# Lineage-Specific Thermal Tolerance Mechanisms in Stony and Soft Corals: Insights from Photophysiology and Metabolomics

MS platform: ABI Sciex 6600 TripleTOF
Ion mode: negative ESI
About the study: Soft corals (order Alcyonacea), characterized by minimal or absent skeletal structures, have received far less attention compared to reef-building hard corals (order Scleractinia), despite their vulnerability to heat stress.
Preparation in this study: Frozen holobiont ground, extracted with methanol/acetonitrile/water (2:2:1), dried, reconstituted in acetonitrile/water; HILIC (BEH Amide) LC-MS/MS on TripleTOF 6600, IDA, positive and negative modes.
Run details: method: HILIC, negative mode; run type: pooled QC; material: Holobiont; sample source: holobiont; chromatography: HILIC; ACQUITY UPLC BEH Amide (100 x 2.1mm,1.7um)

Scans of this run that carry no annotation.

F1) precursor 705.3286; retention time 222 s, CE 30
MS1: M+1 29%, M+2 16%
+ (0-5%)	87.010; 127.038; 271.165
++ (5-30%)	59.012; 89.026; 101.028; 119.033; 125.023; 235.082; 271.176; 307.201; 397.116; 397.156; 415.128; 415.185
+++ (30-100%)	289.179; 397.136; 415.150

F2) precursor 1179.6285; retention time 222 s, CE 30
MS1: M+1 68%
++ (5-30%)	843.396; 861.435; 1119.640
+++ (30-100%)	1119.600

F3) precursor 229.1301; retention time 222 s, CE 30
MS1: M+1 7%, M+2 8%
+++ (30-100%)	41.999

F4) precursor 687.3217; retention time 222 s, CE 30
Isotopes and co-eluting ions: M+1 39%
+ (0-5%)	271.152; 271.162; 585.172; 586.593; 587.994; 589.311; 589.784
++ (5-30%)	89.025; 586.153; 586.449; 587.022; 588.437; 588.881; 589.326; 589.746; 590.207; 590.644; 591.510; 591.808; 592.240
+++ (30-100%)	289.175; 397.138; 415.147

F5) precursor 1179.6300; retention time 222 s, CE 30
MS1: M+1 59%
+ (0-5%)	559.199
++ (5-30%)	843.396; 1119.552; 1119.699
+++ (30-100%)	1119.600; 1119.628

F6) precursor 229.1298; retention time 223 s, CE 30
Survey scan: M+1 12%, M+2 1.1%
++ (5-30%)	61.988
+++ (30-100%)	41.999

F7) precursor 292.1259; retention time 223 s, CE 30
++ (5-30%)	59.015
+++ (30-100%)	61.989

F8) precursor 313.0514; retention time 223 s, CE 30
+++ (30-100%)	210.014

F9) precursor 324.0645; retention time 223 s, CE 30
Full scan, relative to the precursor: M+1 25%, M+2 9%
++ (5-30%)	41.999
+++ (30-100%)	59.012

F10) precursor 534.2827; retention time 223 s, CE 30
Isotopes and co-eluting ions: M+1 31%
++ (5-30%)	534.286
+++ (30-100%)	462.302; 490.299

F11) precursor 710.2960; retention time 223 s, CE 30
++ (5-30%)	61.989; 603.281; 603.298
+++ (30-100%)	647.307; 647.323

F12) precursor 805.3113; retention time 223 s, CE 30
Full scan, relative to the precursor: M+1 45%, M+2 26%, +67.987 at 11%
+++ (30-100%)	431.012; 745.275; 745.305

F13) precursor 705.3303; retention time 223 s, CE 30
+ (0-5%)	161.134
++ (5-30%)	87.006; 89.022; 179.057; 271.175; 397.111; 397.148
+++ (30-100%)	289.182; 415.143

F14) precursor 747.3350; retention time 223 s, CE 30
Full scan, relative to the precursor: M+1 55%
++ (5-30%)	415.126; 687.373
+++ (30-100%)	271.168; 289.173; 289.187; 397.125; 415.150; 687.312; 687.338

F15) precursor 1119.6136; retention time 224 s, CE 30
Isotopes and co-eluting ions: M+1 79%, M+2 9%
++ (5-30%)	560.216; 817.372; 817.403; 843.387
+++ (30-100%)	861.419; 1119.603

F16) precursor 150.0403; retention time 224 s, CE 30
+++ (30-100%)	61.989

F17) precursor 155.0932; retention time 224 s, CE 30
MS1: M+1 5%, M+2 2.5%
+ (0-5%)	76.971
+++ (30-100%)	59.014

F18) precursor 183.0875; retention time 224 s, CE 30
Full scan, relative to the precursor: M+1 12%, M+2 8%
++ (5-30%)	68.998
+++ (30-100%)	79.954; 109.017; 137.017; 153.007

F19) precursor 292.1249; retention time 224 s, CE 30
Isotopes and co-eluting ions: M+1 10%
+++ (30-100%)	61.989

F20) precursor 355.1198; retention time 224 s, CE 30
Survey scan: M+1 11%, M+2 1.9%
+++ (30-100%)	61.989

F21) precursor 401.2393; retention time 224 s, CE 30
++ (5-30%)	59.010; 236.995; 401.241
+++ (30-100%)	61.987; 88.037; 270.216; 314.974; 371.220

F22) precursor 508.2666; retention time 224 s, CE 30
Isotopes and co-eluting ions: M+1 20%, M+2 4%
+ (0-5%)	78.958
++ (5-30%)	152.988
+++ (30-100%)	436.280; 464.279

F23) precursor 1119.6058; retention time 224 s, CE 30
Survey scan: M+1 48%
+++ (30-100%)	643.271; 643.305; 1119.608

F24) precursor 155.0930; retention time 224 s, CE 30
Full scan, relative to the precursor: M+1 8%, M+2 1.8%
+ (0-5%)	136.935
++ (5-30%)	76.970
+++ (30-100%)	59.015

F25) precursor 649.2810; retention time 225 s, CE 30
++ (5-30%)	152.989; 152.996
+++ (30-100%)	643.271; 643.297

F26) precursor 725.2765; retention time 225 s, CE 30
+++ (30-100%)	61.989; 643.294; 665.242; 725.267

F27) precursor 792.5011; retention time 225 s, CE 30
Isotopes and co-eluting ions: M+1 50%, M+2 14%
+ (0-5%)	732.315; 789.999
+++ (30-100%)	792.510

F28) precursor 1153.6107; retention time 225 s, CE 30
+ (0-5%)	791.362; 792.490; 792.529
++ (5-30%)	541.178; 835.392
+++ (30-100%)	1093.589; 1093.656

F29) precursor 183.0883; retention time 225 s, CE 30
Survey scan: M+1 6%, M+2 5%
++ (5-30%)	95.018
+++ (30-100%)	137.012

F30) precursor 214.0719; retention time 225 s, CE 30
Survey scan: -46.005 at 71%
+++ (30-100%)	61.988; 151.020

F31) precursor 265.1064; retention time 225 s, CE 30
++ (5-30%)	59.015
+++ (30-100%)	96.961

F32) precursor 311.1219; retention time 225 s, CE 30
+++ (30-100%)	59.015

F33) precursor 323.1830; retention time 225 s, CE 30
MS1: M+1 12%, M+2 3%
+++ (30-100%)	59.015

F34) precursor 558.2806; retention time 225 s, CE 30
++ (5-30%)	61.988; 540.325
+++ (30-100%)	265.150; 528.306

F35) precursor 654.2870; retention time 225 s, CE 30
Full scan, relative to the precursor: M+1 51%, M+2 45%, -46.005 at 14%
++ (5-30%)	261.997; 280.010; 538.241
+++ (30-100%)	594.266

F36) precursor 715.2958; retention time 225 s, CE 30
++ (5-30%)	566.166; 566.183
+++ (30-100%)	283.072; 653.203

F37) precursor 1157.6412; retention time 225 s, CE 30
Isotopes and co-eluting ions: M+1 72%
++ (5-30%)	1097.572; 1097.666
+++ (30-100%)	1097.621

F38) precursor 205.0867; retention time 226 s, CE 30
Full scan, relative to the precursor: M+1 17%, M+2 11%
+++ (30-100%)	59.012; 61.989

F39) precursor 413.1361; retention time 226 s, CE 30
+++ (30-100%)	61.988

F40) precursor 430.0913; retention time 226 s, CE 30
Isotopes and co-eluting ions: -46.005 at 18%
+++ (30-100%)	42.000

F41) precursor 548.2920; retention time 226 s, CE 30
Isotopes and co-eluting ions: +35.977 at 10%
+++ (30-100%)	152.998; 461.243; 461.267; 548.285

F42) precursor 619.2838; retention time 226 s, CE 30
++ (5-30%)	619.341
+++ (30-100%)	619.287

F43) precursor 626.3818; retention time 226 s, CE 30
++ (5-30%)	152.995
+++ (30-100%)	539.164

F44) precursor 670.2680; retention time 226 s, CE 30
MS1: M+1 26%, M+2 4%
++ (5-30%)	295.990; 596.353; 610.248
+++ (30-100%)	377.222; 670.270

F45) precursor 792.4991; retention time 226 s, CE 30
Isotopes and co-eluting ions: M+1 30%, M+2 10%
+ (0-5%)	732.346
+++ (30-100%)	792.508

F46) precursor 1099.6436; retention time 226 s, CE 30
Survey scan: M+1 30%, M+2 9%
+++ (30-100%)	792.504

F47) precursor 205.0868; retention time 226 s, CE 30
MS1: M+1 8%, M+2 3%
+++ (30-100%)	59.015

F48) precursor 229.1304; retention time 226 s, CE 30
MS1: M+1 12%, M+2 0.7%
++ (5-30%)	41.999; 79.957; 112.087
+++ (30-100%)	61.988

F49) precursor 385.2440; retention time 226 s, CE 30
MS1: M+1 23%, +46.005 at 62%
+++ (30-100%)	59.013; 87.054; 116.071; 216.997; 218.012; 284.238; 341.250

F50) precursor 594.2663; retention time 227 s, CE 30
+++ (30-100%)	152.998

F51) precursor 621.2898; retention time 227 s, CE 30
+++ (30-100%)	577.248; 577.264; 621.285
